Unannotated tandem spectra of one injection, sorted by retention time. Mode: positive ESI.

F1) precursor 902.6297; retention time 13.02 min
strong (>30%): 492.311 493.314
medium (5-30%): 339.269 357.280 494.318
weak (<5%): 321.260 510.320 848.581 340.274 866.596 884.600 236.094 867.602 215.180

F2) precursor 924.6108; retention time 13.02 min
strong (>30%): 924.597
medium (5-30%): 921.999
weak (<5%): 532.300 923.006 468.361 533.315 906.575 532.250 184.074 485.360

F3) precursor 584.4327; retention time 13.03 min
strong (>30%): 299.140
medium (5-30%): 558.020 221.156 145.102 203.142 165.091 183.119 352.235 133.098 173.137 300.145 171.116 181.121 286.133 175.146 187.150 223.149 393.973

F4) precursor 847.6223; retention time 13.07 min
strong (>30%): 184.071 845.586 397.309 455.318 459.363 463.308

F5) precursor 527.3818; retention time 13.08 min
strong (>30%): 165.094
medium (5-30%): 247.135 166.099 525.267 150.976 119.086 209.082 353.176 190.093

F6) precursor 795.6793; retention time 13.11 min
strong (>30%): 409.329
medium (5-30%): 410.334 184.076 362.311
weak (<5%): 411.330 363.307 142.087 538.521 299.263

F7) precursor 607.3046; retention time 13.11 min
strong (>30%): 547.265 548.274
medium (5-30%): 460.227 194.059 177.054 579.292 241.195 461.233 247.168 605.365 549.277 277.215 547.155 153.123 171.122 233.187 295.239 365.266

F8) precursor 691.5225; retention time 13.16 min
strong (>30%): 409.256 353.231 689.491 410.262
medium (5-30%): 355.260 522.523 354.238 576.508 339.282 359.248 689.427 688.479 360.251 673.473 409.199 689.377 245.168 123.117

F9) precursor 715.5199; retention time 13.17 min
strong (>30%): 435.272 340.164 271.093 713.529
medium (5-30%): 436.275 413.267 375.251 417.260 368.327 601.518 367.315 218.057 133.102 341.165 434.251 147.117 433.249 437.277

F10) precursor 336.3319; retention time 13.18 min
strong (>30%): 98.062 140.108
medium (5-30%): 196.169 126.094 154.124 182.158 280.265 224.203 156.140 168.138 210.187 294.275 123.085 109.107 238.213 188.992 294.323 291.061

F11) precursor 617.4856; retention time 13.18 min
strong (>30%): 615.457 540.009 335.219 558.011
medium (5-30%): 477.984 337.234 455.987 475.992 336.221 393.969 413.979 353.958 331.956 289.944 339.251 269.936 319.229 614.442

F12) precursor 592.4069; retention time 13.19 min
strong (>30%): 416.366 151.077
medium (5-30%): 191.107 417.369 217.088 152.084 184.073 316.198 109.102 279.230 150.073 131.090 175.077 418.364 423.190 149.102 289.099 223.112

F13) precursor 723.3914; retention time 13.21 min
strong (>30%): 342.278
medium (5-30%): 343.281 286.031 705.355 318.050 288.022 707.350 348.085 360.289 346.078 342.231 706.362 319.062 468.372 320.051 271.107 287.026 599.493

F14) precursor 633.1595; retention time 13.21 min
strong (>30%): 633.151
medium (5-30%): 225.046 223.064 355.068 299.066 361.024 301.061 285.016 357.069 286.012
weak (<5%): 358.070 287.005 355.172 356.079 109.098 373.091 630.468 359.047

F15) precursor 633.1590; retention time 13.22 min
strong (>30%): 633.150
medium (5-30%): 357.068 223.065
weak (<5%): 355.071 301.060 356.072 225.050 358.072 299.062 287.009 285.013 227.046 361.024 286.011 362.029 302.060 226.057 300.062

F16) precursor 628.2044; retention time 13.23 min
strong (>30%): 355.070 299.063 285.010 223.065 225.045 356.071
medium (5-30%): 359.028 371.101 357.069 300.066 224.066 286.011 167.057 267.001 281.055 360.028 301.061 303.022

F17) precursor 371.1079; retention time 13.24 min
strong (>30%): 285.012 299.062 268.981
medium (5-30%): 286.012 266.996 300.061 167.058 283.034 287.007 169.035 168.059 281.054 269.984 149.045 301.060 225.044 250.964 355.064

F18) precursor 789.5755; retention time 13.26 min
strong (>30%): 184.074 397.272
medium (5-30%): 415.281 358.283 357.276 416.283 185.077 359.282 787.544
weak (<5%): 489.310 186.083 433.295

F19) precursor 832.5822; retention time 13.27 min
strong (>30%): 313.274
medium (5-30%): 422.326 672.495 314.277 262.253 360.229 280.264 654.484 673.502 404.314 434.264 655.483 832.574 263.257 423.331
weak (<5%): 405.318 281.268 361.237

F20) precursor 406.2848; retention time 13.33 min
strong (>30%): 126.039
medium (5-30%): 203.020 127.039 189.003 155.006 199.022 185.012 184.073 207.071 157.021
weak (<5%): 291.229

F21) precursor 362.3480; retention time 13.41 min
strong (>30%): 93.072 154.122 194.156 166.123 121.102 182.156 135.117 131.087 135.082 208.168 95.085 306.280 168.138 109.105 264.229 107.054 159.117 119.088

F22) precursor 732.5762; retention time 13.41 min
strong (>30%): 414.297 184.075 357.279 339.268 552.491 415.299
medium (5-30%): 280.264 201.162 215.182 262.254 553.496 358.284 570.506 135.119 298.272 263.239 338.304 189.167

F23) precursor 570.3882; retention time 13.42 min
strong (>30%): 182.050 250.112 194.051 196.067
medium (5-30%): 514.318 570.380 502.321 515.323 311.295 503.325 251.118 183.053 568.571 197.074
weak (<5%): 184.047 284.304 134.047 123.118

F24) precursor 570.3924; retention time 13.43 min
strong (>30%): 182.051 250.111
medium (5-30%): 196.067 194.050 514.321 570.384 502.321 251.114 183.055 515.328 503.323
weak (<5%): 311.293 198.063 184.048 197.065 284.303 312.326 568.572

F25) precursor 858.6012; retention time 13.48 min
strong (>30%): 339.289 262.255 698.514
medium (5-30%): 340.295 422.321 280.263 680.493 699.515 263.254 360.232 434.269 404.315 405.323 416.253 681.496
weak (<5%): 337.281 700.523 361.225

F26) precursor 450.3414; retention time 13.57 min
strong (>30%): 228.104
medium (5-30%): 182.094 229.107 404.338 184.110 216.101 170.098 185.113 405.340 191.073 105.076 103.054 107.052 167.074 131.050 242.113 402.316 132.078

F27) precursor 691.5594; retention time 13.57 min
strong (>30%): 355.264
medium (5-30%): 356.264 522.530 409.259 576.506 245.155 337.250 199.151 213.165 161.131 195.000 523.522 248.175 689.480 159.115 247.173 210.148 216.194

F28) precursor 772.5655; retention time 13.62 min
strong (>30%): 362.308
medium (5-30%): 313.276 184.074 363.313 142.086 772.557 712.587 380.319 255.213 284.001 97.106 115.079
weak (<5%): 314.271 363.250 359.296 305.275 364.319 320.289

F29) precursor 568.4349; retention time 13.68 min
strong (>30%): 145.103 157.102 197.132 143.086 185.134 209.133 171.118 175.151 211.150 131.086 119.087 133.103 159.119 173.134 183.116 147.119 187.148 198.139

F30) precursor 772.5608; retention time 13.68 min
strong (>30%): 362.305
medium (5-30%): 363.309 313.275 184.076 142.087 380.320 314.277 460.284
weak (<5%): 364.305

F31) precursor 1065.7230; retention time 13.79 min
strong (>30%): 204.088 264.270 520.509
medium (5-30%): 138.056 186.077 521.506 265.275 252.269 502.501 282.276 168.055 168.068 682.557 126.058 205.088 683.579 366.132 503.490

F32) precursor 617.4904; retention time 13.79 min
strong (>30%): 540.003 335.217 477.990
medium (5-30%): 615.452 558.009 339.247 317.203 415.973 475.992 337.236 393.966 331.945 455.988 351.958 195.104 336.231 457.989 336.180

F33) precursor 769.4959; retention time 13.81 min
strong (>30%): 769.487 362.306
medium (5-30%): 491.261 184.073 313.270 519.290 492.262 363.305 142.087 165.097 520.291 491.206
weak (<5%): 493.265 159.141 380.315 767.577 175.135 143.089

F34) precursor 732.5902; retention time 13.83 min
strong (>30%): 414.300 339.267 415.301
medium (5-30%): 321.255 184.076 215.180 158.082 340.271 229.159 135.117 201.166 211.148 161.131 304.190
weak (<5%): 278.173 199.148 147.118 252.159

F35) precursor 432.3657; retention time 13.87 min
strong (>30%): 191.108
medium (5-30%): 164.083 151.077 152.085 189.094 192.110 203.102 177.091
weak (<5%): 175.075 173.104 190.102 119.079 235.142 295.306 95.088 212.144 91.056 218.131

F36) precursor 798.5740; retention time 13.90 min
strong (>30%): 362.304 538.519 184.075 363.310
medium (5-30%): 539.524 339.290 364.320 798.569 337.271 340.294 380.322 142.088 303.271 326.308
weak (<5%): 795.567 795.622 327.301 520.517

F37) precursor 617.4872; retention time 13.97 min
strong (>30%): 540.010 335.220 477.989
medium (5-30%): 339.250 558.021 413.977 393.976 455.987 331.952 475.992 415.970 125.995 337.234 336.226 317.208 329.958 289.941 615.467

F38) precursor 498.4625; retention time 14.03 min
strong (>30%): 208.208
medium (5-30%): 196.208 209.209 226.217
weak (<5%): 227.225 197.213

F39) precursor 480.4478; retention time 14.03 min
strong (>30%): 208.207
medium (5-30%): 196.210 226.216 209.212 203.149 137.061 227.221
weak (<5%): 208.174 195.107 462.431 112.113 93.071

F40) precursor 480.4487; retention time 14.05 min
strong (>30%): 208.208
medium (5-30%): 196.206 226.217 209.210
weak (<5%): 197.205 277.141 443.846 254.245 165.100 227.224

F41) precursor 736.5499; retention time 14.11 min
strong (>30%): 184.073 554.522 282.281 300.292 621.480 572.524 482.312 599.504 300.263 555.528 734.519
medium (5-30%): 464.283 134.981 264.268 733.477 734.397 317.005 536.471

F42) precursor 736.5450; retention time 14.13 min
strong (>30%): 282.279 184.074 554.509
medium (5-30%): 574.488 555.515 300.293 536.496 556.472 621.456 320.270 572.514 272.263 482.304 733.532 342.288 263.238 464.285 621.493

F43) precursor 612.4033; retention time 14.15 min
strong (>30%): 182.051 544.328 612.395
medium (5-30%): 196.067 250.114 556.331 557.341 194.053 184.047 183.053 545.327
weak (<5%): 251.123 134.048 194.025 497.317 502.311 558.334 197.068

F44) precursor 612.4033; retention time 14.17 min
strong (>30%): 182.051
medium (5-30%): 544.329 556.331 250.112 196.067 194.052 557.334 545.334 183.053 184.048
weak (<5%): 251.115 558.339 546.337

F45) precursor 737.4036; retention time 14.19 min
strong (>30%): 342.281
medium (5-30%): 705.364 343.284 286.027 318.055 706.364 346.083 707.365 288.029 320.050
weak (<5%): 708.363 184.078 348.081 464.294 344.287 321.054 735.570 258.036

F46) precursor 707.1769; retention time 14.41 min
strong (>30%): 707.169 134.983
medium (5-30%): 595.480 597.489 596.467 357.064 575.503 356.069 573.479 574.495 299.068 598.481 223.057 705.474 534.529 135.121 184.071 301.061

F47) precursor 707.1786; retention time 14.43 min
strong (>30%): 707.170
medium (5-30%): 134.982 357.069 299.064 361.025 355.071 301.059 595.473 286.014 223.065 596.472 359.026 225.050
weak (<5%): 356.065 285.012 300.063 360.031 597.482

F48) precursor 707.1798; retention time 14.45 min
strong (>30%): 707.169
medium (5-30%): 357.069 355.070 299.065 356.071 361.028 359.028 223.064 301.063
weak (<5%): 300.061 360.029 134.983 225.062 225.044 285.010 358.065 362.025 224.063

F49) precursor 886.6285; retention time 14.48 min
strong (>30%): 494.326 884.607
medium (5-30%): 495.330 357.280 341.283 358.282 323.276 496.333
weak (<5%): 850.600 492.310 851.608 342.285 495.246

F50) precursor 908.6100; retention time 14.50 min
strong (>30%): 908.598
medium (5-30%): 516.324 305.981 906.587 306.985 283.016
weak (<5%): 401.198 109.109 415.278

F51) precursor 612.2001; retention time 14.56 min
strong (>30%): 355.069 239.099 299.063 285.010 356.069
medium (5-30%): 357.071 418.994 286.008 167.059 221.085 266.999 281.053 240.101 222.087 300.061 149.043 225.043 415.037

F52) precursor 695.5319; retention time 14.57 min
strong (>30%): 573.487 109.098 395.256 693.521 123.045 522.528 262.245 199.154 375.211 197.136 277.177 296.112 693.482 144.088 114.091 425.313

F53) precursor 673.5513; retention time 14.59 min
strong (>30%): 355.263 309.258 337.253
medium (5-30%): 356.266 245.155 310.261 338.256 145.102 227.142 357.277 215.180 373.274 319.241 149.133
weak (<5%): 255.176 201.165 199.149 135.117

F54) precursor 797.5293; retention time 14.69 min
strong (>30%): 797.518 519.292
medium (5-30%): 184.076 520.297
weak (<5%): 127.041 335.256 433.233 538.515 203.049 794.561 364.293 795.567 404.319 630.498 520.248 518.272 109.102 629.462

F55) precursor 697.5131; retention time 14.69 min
strong (>30%): 401.266 262.252
medium (5-30%): 402.267 573.478 184.076 695.536 319.225 280.265 321.224 263.253 575.494 121.103 125.022 119.089 107.087 313.282 147.115 149.129

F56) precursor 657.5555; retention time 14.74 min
strong (>30%): 357.280
medium (5-30%): 358.284 261.184 265.255 215.183 161.132 163.149 247.172 149.134 175.151 283.263 201.166 181.123 223.172
weak (<5%): 147.118 195.144 247.242 229.196

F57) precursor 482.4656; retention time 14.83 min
strong (>30%): 208.208
medium (5-30%): 226.217 209.213 196.207 236.236 264.273 107.087
weak (<5%): 255.235 209.074

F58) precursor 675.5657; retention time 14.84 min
strong (>30%): 357.278 358.280
medium (5-30%): 221.153 321.261 184.077 247.171 275.206 673.500 201.163 177.124 121.100 157.128 147.122 261.178 149.135 289.216 339.268 249.183

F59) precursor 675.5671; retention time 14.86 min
strong (>30%): 357.279
medium (5-30%): 358.284 247.171 221.156 261.188 184.073 339.266 215.182 265.260 275.207 673.500 243.213 359.289
weak (<5%): 195.138 161.135 229.160 135.120 147.118

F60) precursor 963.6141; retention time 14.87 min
strong (>30%): 683.354
medium (5-30%): 684.352

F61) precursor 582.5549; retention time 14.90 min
strong (>30%): 264.269
medium (5-30%): 282.278 265.274 558.011 252.270 135.119
weak (<5%): 266.282 264.219 516.511 528.539 475.995 455.982 95.050 413.967 546.516 247.240 253.271 283.285

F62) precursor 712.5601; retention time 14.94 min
strong (>30%): 414.300 339.266
medium (5-30%): 415.302 321.255 158.083 600.508 229.159 134.982 121.103 203.183 597.488 599.500 137.135 215.180 576.511 95.085 231.178 598.488

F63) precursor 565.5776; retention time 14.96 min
strong (>30%): 282.279 310.310
medium (5-30%): 299.307 309.325 311.309 281.292 327.333 283.284
weak (<5%): 189.151 312.311 284.282 184.891 299.278 328.348

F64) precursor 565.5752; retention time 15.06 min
strong (>30%): 310.311 282.281
medium (5-30%): 311.315 283.283 299.307 281.294 309.327 327.339
weak (<5%): 328.341 300.308 284.289 565.568 312.316

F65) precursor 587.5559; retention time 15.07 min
strong (>30%): 587.547 558.014
medium (5-30%): 586.053 475.990 455.986 123.045 559.017 393.964 413.987
weak (<5%): 503.028 351.956 349.964 163.153 560.042 371.973 415.981 111.087 239.092

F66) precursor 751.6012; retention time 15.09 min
strong (>30%): 709.376 357.278 711.380 710.378 347.181
medium (5-30%): 358.282 712.379 247.167 195.060 182.056 693.371 359.290 345.160 348.191 296.265 339.278 713.373 711.310

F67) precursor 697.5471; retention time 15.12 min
strong (>30%): 697.537
medium (5-30%): 323.258 414.300 401.266 339.267 215.177 695.507 573.492 201.170 135.119 321.262 415.302 159.120 158.082 187.145 322.255
weak (<5%): 199.151 415.251

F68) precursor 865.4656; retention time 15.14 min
strong (>30%): 697.536 698.543
medium (5-30%): 699.538
weak (<5%): 181.084 117.094 305.245 323.257 847.560 115.075 321.237 397.269

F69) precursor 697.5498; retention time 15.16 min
strong (>30%): 323.257 401.263 397.271 573.480 324.266 402.271 414.307
medium (5-30%): 339.266 321.239 340.274 695.498 158.085 119.086 109.102 359.291 398.269 177.170 243.169

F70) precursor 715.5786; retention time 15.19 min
strong (>30%): 357.278 359.294 358.281
medium (5-30%): 195.140 163.148 360.298 135.118 249.187 149.134 416.315 215.180 339.275 121.101 209.153 341.279 177.165 187.146 247.165

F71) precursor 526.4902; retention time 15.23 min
strong (>30%): 236.238
medium (5-30%): 224.240 237.244 254.250
weak (<5%): 135.116 121.105 478.458 255.244 195.102 96.083 264.271 214.082

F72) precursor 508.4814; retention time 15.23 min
strong (>30%): 236.237
medium (5-30%): 237.244 254.249 224.236 254.226 209.088 223.095 225.242 283.266
weak (<5%): 107.091

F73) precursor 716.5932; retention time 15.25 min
strong (>30%): 416.316 341.286 323.274
medium (5-30%): 417.319 342.288 324.279 149.134 213.165 158.086 163.150 177.130 252.162 172.098 713.488 254.180
weak (<5%): 229.198 227.181 203.183

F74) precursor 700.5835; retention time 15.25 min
strong (>30%): 264.270
medium (5-30%): 265.272 282.279 252.269 520.507 573.487 401.268 682.553
weak (<5%): 575.506 184.074 574.491 416.313 576.508 183.042 95.086 264.201 261.233 502.495

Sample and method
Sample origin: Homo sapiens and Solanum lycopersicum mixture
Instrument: maXis
Serum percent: 25
Extract: 70/30 methanol/water, SPE Oasis HLB
Material: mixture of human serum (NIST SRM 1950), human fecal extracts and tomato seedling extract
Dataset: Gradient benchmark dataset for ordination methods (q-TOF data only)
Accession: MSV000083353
